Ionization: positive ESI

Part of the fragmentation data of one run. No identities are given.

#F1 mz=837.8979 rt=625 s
<mz>173.075 725.497 725.841 783.866 812.861 834.582 835.597 836.083 836.226 837.903</mz>
<height>9 13 9 9 10 10 10 8 9 100</height>

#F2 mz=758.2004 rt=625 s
<mz>165.097 336.248 525.352 719.565 724.557 737.493 754.842 755.162 755.539 758.205</mz>
<height>62 67 58 58 66 71 72 86 89 100</height>

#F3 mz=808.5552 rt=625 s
<mz>278.929 296.874 336.728 619.894 759.511 775.035 788.097 804.553 806.578 808.553</mz>
<height>5 5 5 5 10 5 6 15 18 100</height>

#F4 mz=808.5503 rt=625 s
<mz>157.013 374.209 639.048 759.828 789.199 804.548 805.563 806.573 806.898 808.552</mz>
<height>6 6 6 6 8 11 10 16 17 100</height>

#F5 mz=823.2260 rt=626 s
<mz>264.148 337.705 525.360 768.886 774.191 819.581 820.090 821.229 821.568 823.228</mz>
<height>5 6 5 5 7 7 6 7 16 100</height>

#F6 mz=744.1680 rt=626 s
<mz>87.043 325.218 447.281 725.492 740.158 740.498 740.831 741.521 741.846 744.167</mz>
<height>16 18 17 27 18 50 34 20 29 100</height>

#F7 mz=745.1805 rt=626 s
<mz>175.134 244.176 725.486 725.823 741.001 741.845 742.529 743.197 743.527 745.175</mz>
<height>4 3 4 9 3 3 5 7 10 100</height>

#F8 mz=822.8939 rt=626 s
<mz>117.092 267.128 492.069 751.499 788.855 819.570 819.908 821.239 821.322 822.893</mz>
<height>8 11 6 6 6 17 6 7 7 100</height>

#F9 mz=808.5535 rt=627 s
<mz>446.289 759.858 784.069 804.610 804.704 804.894 805.392 805.554 806.566 808.548</mz>
<height>6 10 6 8 6 6 6 7 19 100</height>

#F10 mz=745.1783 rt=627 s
<mz>100.083 224.168 233.174 325.894 363.917 525.343 742.505 743.185 743.527 745.176</mz>
<height>2 2 2 2 3 2 2 3 4 100</height>

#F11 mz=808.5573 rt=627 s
<mz>273.164 759.520 759.849 760.532 787.520 804.550 805.555 806.559 806.893 808.552</mz>
<height>6 8 9 5 7 8 6 20 10 100</height>

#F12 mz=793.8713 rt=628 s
<mz>108.088 257.168 760.186 774.197 774.571 783.774 789.531 790.560 791.541 793.872</mz>
<height>11 11 16 15 22 13 24 11 22 100</height>

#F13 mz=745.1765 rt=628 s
<mz>115.076 215.148 325.215 383.263 438.284 737.509 742.850 743.189 743.524 745.178</mz>
<height>2 2 3 2 3 2 2 4 6 100</height>

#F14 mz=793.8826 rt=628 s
<mz>179.071 383.259 745.505 774.868 789.534 789.873 789.918 790.533 791.885 793.877</mz>
<height>9 11 14 17 14 11 10 9 9 100</height>

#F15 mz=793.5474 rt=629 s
<mz>295.184 603.917 745.145 789.217 789.530 789.872 790.533 791.514 791.571 793.542</mz>
<height>6 5 5 8 9 16 7 5 13 100</height>

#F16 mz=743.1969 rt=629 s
<mz>447.281 554.372 737.494 739.269 739.506 739.974 740.172 740.509 740.833 743.196</mz>
<height>56 51 46 77 67 82 76 100 48 60</height>

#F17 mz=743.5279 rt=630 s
<mz>117.092 175.129 233.175 563.378 739.522 739.834 740.170 740.515 740.840 743.531</mz>
<height>31 31 31 35 31 33 56 80 64 100</height>

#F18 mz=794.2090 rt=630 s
<mz>231.158 493.337 526.353 744.844 759.514 774.198 774.879 791.887 792.250 794.212</mz>
<height>6 6 6 12 14 8 8 9 7 100</height>
